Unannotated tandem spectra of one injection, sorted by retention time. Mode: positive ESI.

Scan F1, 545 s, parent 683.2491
269.0892,1920; 273.1157,2120; 291.1232,1960; 297.0948,1520; 315.0892,5200; 317.1350,1520; 328.9247,1920; 329.0849,1680; 333.1321,9999; 334.1339,1479; 336.1659,1639; 338.1015,2359; 343.1156,1760; 376.9770,1800; 408.0914,1680; 418.1612,1520; 440.1957,1639; 454.1427,1720; 461.1574,3039; 469.3516,1999; 480.1725,2519; 485.1994,1880; 511.2053,3359; 529.2045,7079; 547.2147,3120; 559.3031,1800; 563.0777,1560; 587.2102,3840; 588.2077,3320; 589.8475,1800; 605.2421,2719; 625.9595,1520; 629.2278,3640; 644.2605,1600; 649.0092,1920; 665.3098,1600

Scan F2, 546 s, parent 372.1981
95.0193,4904; 96.0162,755; 97.0189,1415; 103.0513,2406; 105.0619,2641; 107.0535,1745; 115.0557,1179; 117.0639,896; 120.0602,849; 121.0546,967; 129.0549,2335; 131.0431,1556; 134.0616,944; 135.0793,920; 141.0122,3349; 149.0967,1792; 161.0533,1132; 179.1398,1910; 255.1085,802; 257.1698,1132; 259.0951,1085; 264.1561,920; 272.0852,778; 273.1252,1014; 277.1043,7358; 278.1030,1792; 279.1007,1014; 291.1464,1061; 296.1067,802; 299.1637,944; 301.1349,3725; 302.1484,1604; 305.1059,920; 319.1499,9999; 320.1461,4692; 328.1396,873

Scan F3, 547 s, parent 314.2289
86.0272,387; 90.9403,238; 91.0507,179; 94.0322,357; 106.0549,486; 107.0753,377; 110.0698,407; 132.0835,477; 140.8828,69; 156.0856,486; 158.8036,109; 167.0812,318; 186.9919,337; 254.1013,298; 255.1466,615; 268.9949,119; 269.1494,268; 270.1186,367; 271.0966,407; 273.1246,397; 273.8346,109; 284.7648,109; 287.1375,507; 289.6982,129; 290.2577,119; 293.2104,159; 298.1117,447; 301.1428,397; 312.2122,328; 314.2264,9999

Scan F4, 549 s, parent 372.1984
91.0524,1954; 92.0887,646; 95.0402,8691; 96.0452,707; 98.0214,662; 98.9982,1158; 107.0465,1399; 110.0701,782; 113.0253,1233; 114.0633,1278; 115.0454,977; 121.0550,616; 131.0451,752; 133.0689,977; 135.0737,691; 137.0933,4660; 141.0186,4902; 142.0092,1233; 147.0988,1308; 158.0411,632; 159.0331,992; 179.1351,1308; 259.0884,1383; 273.1483,1037; 275.1580,722; 277.1009,5444; 278.1103,2151; 283.1607,1142; 289.0103,646; 291.1582,1158; 301.1405,3864; 319.1520,9999; 320.1575,1399; 328.1425,722; 337.1637,1083; 338.2167,722

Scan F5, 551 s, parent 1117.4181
289.9776,835; 291.0916,644; 291.9823,639; 292.0741,2610; 293.0827,2531; 295.0783,1439; 297.0704,889; 305.0811,1134; 306.0652,764; 313.9675,663; 318.0829,889; 332.0707,567; 333.0918,884; 334.0849,716; 346.9926,585; 365.0813,609; 405.9791,9999; 406.9890,6303; 408.0819,3593; 409.0847,5795; 411.0912,2697; 423.9873,621; 449.1192,597; 450.1094,1301; 583.1416,621; 584.1205,7260; 585.1221,7719; 586.1925,1935; 587.1377,1869; 588.1828,740; 762.2864,865; 763.2497,5019; 764.2707,1468; 765.2640,5141; 766.2635,1689; 767.2537,1534

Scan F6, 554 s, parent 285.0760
105.0329,282; 114.0053,110; 116.0460,643; 117.0566,439; 118.0628,277; 118.9766,240; 119.0657,272; 125.0160,371; 138.9998,204; 140.9964,282; 143.0545,256; 156.0397,193; 165.0692,287; 178.0783,230; 195.0941,193; 205.2472,225; 257.0661,219; 259.0771,287; 285.0746,9999

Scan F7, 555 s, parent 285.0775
91.0461,609; 104.0605,189; 107.9433,278; 112.9932,217; 116.0405,142; 117.0957,332; 117.8666,149; 118.0629,278; 118.1106,162; 122.9958,237; 125.0616,413; 127.0033,169; 140.0010,291; 143.9886,102; 165.0739,271; 201.1386,122; 257.0763,494; 258.0758,162; 266.8430,95; 268.2347,129; 272.0272,203; 285.0759,9999

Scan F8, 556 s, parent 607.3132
117.0645,655; 120.0799,690; 202.8092,673; 229.1483,724; 269.1186,638; 283.1361,707; 286.1259,2878; 287.1397,2585; 295.0628,655; 299.1293,1413; 301.1556,9999; 302.1385,742; 303.1731,4155; 317.1485,948; 320.1552,776; 334.1287,1293; 340.1355,793; 348.2559,707; 350.0065,742; 354.9919,965; 357.1809,1483; 411.0865,1551; 412.0979,1052; 470.2729,914; 474.0945,1293; 482.2347,914; 482.3897,948; 484.2260,5312; 485.2287,1948; 486.0215,655; 489.2929,673; 518.9812,759; 521.8728,690; 534.1714,742; 552.1427,655; 607.3079,8070

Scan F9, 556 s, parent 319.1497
134.0911,6596; 170.0904,3935; 255.1988,4467; 257.1397,5107; 269.7434,958; 269.9519,958; 271.1349,3191; 272.2542,1701; 275.1320,3191; 276.0982,638; 283.1343,3830; 289.1573,4680; 300.1443,5107; 301.0990,9999; 317.1483,7128

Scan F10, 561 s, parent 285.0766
91.0410,242; 98.9923,342; 105.0253,263; 113.0050,114; 116.0446,249; 117.0513,456; 117.8819,150; 118.0793,107; 119.0652,142; 125.0117,534; 143.0566,548; 156.0132,278; 165.0688,263; 242.0364,292; 254.0647,207; 257.0768,1019; 257.7197,78; 258.1669,57; 262.1325,242; 285.0775,9999

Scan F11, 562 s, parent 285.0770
48.9757,69; 104.0433,765; 105.0363,165; 117.0476,122; 119.0710,128; 120.0717,218; 125.0193,250; 127.0087,175; 127.9293,58; 142.9401,53; 150.0731,58; 156.0338,314; 165.0645,138; 166.0768,431; 194.0357,85; 257.0787,808; 258.0932,106; 259.1094,197; 285.0779,9999

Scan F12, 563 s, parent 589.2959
98.9754,729; 284.1472,1003; 285.1584,638; 317.1648,973; 318.1813,1277; 325.1436,684; 330.1463,1459; 331.1578,851; 332.1634,821; 333.1762,5971; 334.1948,942; 339.8928,806; 343.1537,684; 344.1602,1139; 345.1767,1550; 346.1833,3737; 348.0870,729; 348.1807,714; 348.9432,684; 349.2069,669; 374.4078,775; 392.1759,745; 406.2040,1185; 421.2317,1170; 422.1620,1079; 462.1891,2036; 463.1989,4133; 464.2131,5454; 465.2135,3100; 466.2399,1915; 467.2285,1611; 470.6602,806; 481.8562,684; 520.0259,745; 587.2682,3283; 589.2955,9999

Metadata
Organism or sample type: Homo sapiens
Acquired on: micrOTOF-Q II
Sample: method: reverse phase C18, ESI positive, micrOTOF-Q II; extract: acetonitrile-methanol (1:1); material: blood; clinical group: COVID-19 (SARS-CoV-2), hospitalized
Dataset: Randomized clinical trial for the treatment of moderate to severe cases of the disease caused by the new coronavirus-2019 with chloroquine and placebo versus chloroquine and colchicine
Tags: SARS-CoV-2, Covid-19, chloroquine, colchicine, CoronaMassKB
Repository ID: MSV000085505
